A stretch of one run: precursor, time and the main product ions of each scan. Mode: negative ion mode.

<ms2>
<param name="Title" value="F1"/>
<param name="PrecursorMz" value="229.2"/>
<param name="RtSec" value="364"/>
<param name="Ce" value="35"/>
<msms>
  <ion moz="140.2" height="7.9"/>
  <ion moz="141.1" height="5.3"/>
  <ion moz="142.7" height="43.4"/>
  <ion moz="144.4" height="18.4"/>
  <ion moz="148.1" height="13.2"/>
  <ion moz="158.5" height="18.4"/>
  <ion moz="160.3" height="18.4"/>
  <ion moz="164.5" height="15.8"/>
  <ion moz="166.4" height="65.8"/>
  <ion moz="168.3" height="9.2"/>
  <ion moz="180.4" height="79.0"/>
  <ion moz="182.1" height="34.2"/>
  <ion moz="182.5" height="17.1"/>
  <ion moz="184.5" height="31.6"/>
  <ion moz="188.3" height="73.7"/>
  <ion moz="208.3" height="100.0"/>
  <ion moz="210.5" height="72.3"/>
</msms>
</ms2>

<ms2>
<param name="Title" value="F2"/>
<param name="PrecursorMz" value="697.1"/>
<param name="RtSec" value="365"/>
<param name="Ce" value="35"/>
<msms>
  <ion moz="312.4" height="38.9"/>
  <ion moz="336.6" height="32.7"/>
  <ion moz="398.4" height="38.0"/>
  <ion moz="428.4" height="34.6"/>
  <ion moz="432.3" height="28.9"/>
  <ion moz="452.4" height="44.7"/>
  <ion moz="472.5" height="30.8"/>
  <ion moz="492.6" height="27.4"/>
  <ion moz="512.6" height="38.0"/>
  <ion moz="532.5" height="31.2"/>
  <ion moz="534.7" height="27.9"/>
  <ion moz="556.5" height="42.3"/>
  <ion moz="596.5" height="42.3"/>
  <ion moz="616.7" height="31.2"/>
  <ion moz="636.5" height="33.6"/>
  <ion moz="656.5" height="42.8"/>
  <ion moz="676.5" height="38.0"/>
  <ion moz="696.7" height="100.0"/>
</msms>
</ms2>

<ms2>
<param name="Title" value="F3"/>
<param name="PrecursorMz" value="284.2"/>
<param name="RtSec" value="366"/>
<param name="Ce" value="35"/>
<msms>
  <ion moz="117.2" height="16.0"/>
  <ion moz="159.4" height="16.0"/>
  <ion moz="180.1" height="26.0"/>
  <ion moz="195.7" height="12.0"/>
  <ion moz="197.4" height="98.0"/>
  <ion moz="199.5" height="22.0"/>
  <ion moz="203.6" height="20.0"/>
  <ion moz="211.6" height="20.0"/>
  <ion moz="221.5" height="12.0"/>
  <ion moz="223.5" height="30.0"/>
  <ion moz="225.4" height="16.0"/>
  <ion moz="239.3" height="14.0"/>
  <ion moz="243.2" height="92.0"/>
  <ion moz="255.6" height="58.0"/>
  <ion moz="263.4" height="100.0"/>
  <ion moz="264.1" height="66.0"/>
  <ion moz="265.6" height="44.0"/>
  <ion moz="284.4" height="40.0"/>
</msms>
</ms2>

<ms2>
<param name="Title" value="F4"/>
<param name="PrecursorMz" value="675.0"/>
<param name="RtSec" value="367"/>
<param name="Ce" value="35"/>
<msms>
  <ion moz="372.5" height="35.2"/>
  <ion moz="390.4" height="21.0"/>
  <ion moz="400.3" height="20.6"/>
  <ion moz="408.4" height="21.9"/>
  <ion moz="410.4" height="23.2"/>
  <ion moz="420.4" height="20.6"/>
  <ion moz="430.5" height="41.2"/>
  <ion moz="444.3" height="20.6"/>
  <ion moz="450.5" height="43.4"/>
  <ion moz="470.5" height="27.1"/>
  <ion moz="474.5" height="20.2"/>
  <ion moz="488.4" height="23.6"/>
  <ion moz="490.4" height="46.4"/>
  <ion moz="510.5" height="48.5"/>
  <ion moz="554.5" height="28.8"/>
  <ion moz="614.6" height="26.2"/>
  <ion moz="654.6" height="32.6"/>
  <ion moz="674.7" height="100.0"/>
</msms>
</ms2>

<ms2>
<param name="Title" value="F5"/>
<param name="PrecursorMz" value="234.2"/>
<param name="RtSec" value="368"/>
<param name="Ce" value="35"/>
<msms>
  <ion moz="117.7" height="24.6"/>
  <ion moz="148.5" height="12.3"/>
  <ion moz="187.6" height="24.6"/>
  <ion moz="190.3" height="13.7"/>
  <ion moz="193.6" height="23.3"/>
  <ion moz="213.3" height="39.7"/>
  <ion moz="215.2" height="100.0"/>
  <ion moz="215.7" height="13.7"/>
  <ion moz="216.3" height="13.7"/>
</msms>
</ms2>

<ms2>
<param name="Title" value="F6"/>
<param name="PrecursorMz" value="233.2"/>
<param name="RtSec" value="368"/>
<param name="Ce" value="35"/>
<msms>
  <ion moz="115.9" height="6.3"/>
  <ion moz="120.3" height="14.5"/>
  <ion moz="148.3" height="11.3"/>
  <ion moz="166.2" height="27.7"/>
  <ion moz="184.2" height="5.0"/>
  <ion moz="184.8" height="12.0"/>
  <ion moz="186.4" height="13.2"/>
  <ion moz="204.3" height="12.0"/>
  <ion moz="212.4" height="18.2"/>
  <ion moz="214.3" height="100.0"/>
</msms>
</ms2>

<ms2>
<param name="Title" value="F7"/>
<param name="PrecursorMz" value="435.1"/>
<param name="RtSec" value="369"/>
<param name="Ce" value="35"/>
<msms>
  <ion moz="242.8" height="10.7"/>
  <ion moz="244.4" height="11.1"/>
  <ion moz="306.3" height="12.3"/>
  <ion moz="308.3" height="26.6"/>
  <ion moz="310.4" height="57.6"/>
  <ion moz="311.7" height="16.3"/>
  <ion moz="314.5" height="21.8"/>
  <ion moz="326.3" height="29.8"/>
  <ion moz="328.6" height="19.8"/>
  <ion moz="330.4" height="32.6"/>
  <ion moz="332.6" height="11.9"/>
  <ion moz="334.4" height="35.7"/>
  <ion moz="354.4" height="65.8"/>
  <ion moz="366.4" height="21.4"/>
  <ion moz="370.5" height="21.4"/>
  <ion moz="374.5" height="100.0"/>
  <ion moz="394.5" height="62.7"/>
  <ion moz="414.4" height="74.2"/>
</msms>
</ms2>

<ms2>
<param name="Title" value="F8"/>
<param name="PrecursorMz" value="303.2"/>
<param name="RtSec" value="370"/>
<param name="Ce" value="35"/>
<msms>
  <ion moz="128.8" height="8.5"/>
  <ion moz="152.5" height="8.5"/>
  <ion moz="154.3" height="50.9"/>
  <ion moz="170.4" height="12.5"/>
  <ion moz="174.1" height="5.9"/>
  <ion moz="194.3" height="6.6"/>
  <ion moz="196.4" height="100.0"/>
  <ion moz="198.4" height="23.6"/>
  <ion moz="214.3" height="5.9"/>
  <ion moz="216.4" height="10.0"/>
  <ion moz="218.4" height="9.2"/>
  <ion moz="222.2" height="8.1"/>
  <ion moz="238.5" height="40.2"/>
  <ion moz="254.2" height="7.4"/>
  <ion moz="256.4" height="35.8"/>
  <ion moz="262.3" height="25.5"/>
  <ion moz="282.3" height="41.0"/>
  <ion moz="284.6" height="10.7"/>
</msms>
</ms2>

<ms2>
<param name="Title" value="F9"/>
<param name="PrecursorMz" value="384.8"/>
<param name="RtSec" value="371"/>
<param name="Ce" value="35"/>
<msms>
  <ion moz="220.4" height="13.2"/>
  <ion moz="232.3" height="5.7"/>
  <ion moz="236.4" height="9.3"/>
  <ion moz="240.3" height="22.0"/>
  <ion moz="254.4" height="6.0"/>
  <ion moz="260.2" height="13.4"/>
  <ion moz="284.4" height="10.0"/>
  <ion moz="298.2" height="7.7"/>
  <ion moz="300.4" height="10.0"/>
  <ion moz="304.4" height="25.1"/>
  <ion moz="316.5" height="23.2"/>
  <ion moz="320.5" height="11.5"/>
  <ion moz="322.4" height="5.7"/>
  <ion moz="324.5" height="35.6"/>
  <ion moz="340.6" height="8.6"/>
  <ion moz="344.5" height="33.3"/>
  <ion moz="364.4" height="38.3"/>
  <ion moz="384.5" height="100.0"/>
</msms>
</ms2>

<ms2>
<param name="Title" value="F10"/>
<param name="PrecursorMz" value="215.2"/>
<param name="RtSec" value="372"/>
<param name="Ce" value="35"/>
<msms>
  <ion moz="128.3" height="14.0"/>
  <ion moz="154.0" height="4.0"/>
  <ion moz="154.5" height="15.1"/>
  <ion moz="155.3" height="24.3"/>
  <ion moz="156.4" height="100.0"/>
  <ion moz="157.1" height="13.6"/>
</msms>
</ms2>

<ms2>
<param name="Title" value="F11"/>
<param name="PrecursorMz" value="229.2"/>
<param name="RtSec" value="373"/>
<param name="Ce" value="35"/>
<msms>
  <ion moz="122.3" height="15.1"/>
  <ion moz="124.3" height="12.2"/>
  <ion moz="142.3" height="29.1"/>
  <ion moz="144.4" height="12.8"/>
  <ion moz="160.4" height="20.9"/>
  <ion moz="164.5" height="17.5"/>
  <ion moz="166.3" height="13.4"/>
  <ion moz="166.8" height="15.7"/>
  <ion moz="168.2" height="7.0"/>
  <ion moz="168.6" height="8.1"/>
  <ion moz="180.2" height="24.4"/>
  <ion moz="180.6" height="18.0"/>
  <ion moz="182.4" height="30.8"/>
  <ion moz="184.4" height="14.5"/>
  <ion moz="188.3" height="72.7"/>
  <ion moz="208.3" height="100.0"/>
  <ion moz="209.1" height="5.8"/>
  <ion moz="229.6" height="21.5"/>
</msms>
</ms2>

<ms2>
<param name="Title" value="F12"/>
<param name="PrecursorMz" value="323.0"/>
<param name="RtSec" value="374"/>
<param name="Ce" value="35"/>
<msms>
  <ion moz="176.4" height="12.6"/>
  <ion moz="178.5" height="41.3"/>
  <ion moz="192.6" height="22.8"/>
  <ion moz="198.3" height="70.4"/>
  <ion moz="213.5" height="4.9"/>
  <ion moz="214.4" height="8.3"/>
  <ion moz="216.2" height="7.8"/>
  <ion moz="218.3" height="7.8"/>
  <ion moz="234.8" height="23.3"/>
  <ion moz="238.3" height="8.7"/>
  <ion moz="240.6" height="9.7"/>
  <ion moz="254.4" height="14.1"/>
  <ion moz="258.4" height="5.8"/>
  <ion moz="262.4" height="20.9"/>
  <ion moz="276.7" height="7.8"/>
  <ion moz="282.4" height="13.1"/>
  <ion moz="302.4" height="100.0"/>
  <ion moz="304.6" height="12.1"/>
</msms>
</ms2>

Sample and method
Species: Mus musculus
MS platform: ABI Sciex 5500 QTrap
Method: EMS with IDA, negative mode, C18
Material: embryonic eye lens
Genotype: wild type
Time: embryonic day 18.5
Run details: sample source: Eye lens tissue; chromatography: Reversed phase; Thermo Accucore C18 (100 x 4.6mm, 2um)
Dataset: Deficiency in glutathione peroxidase 4 (GPX4) results in abnormal lens development and newborn cataract
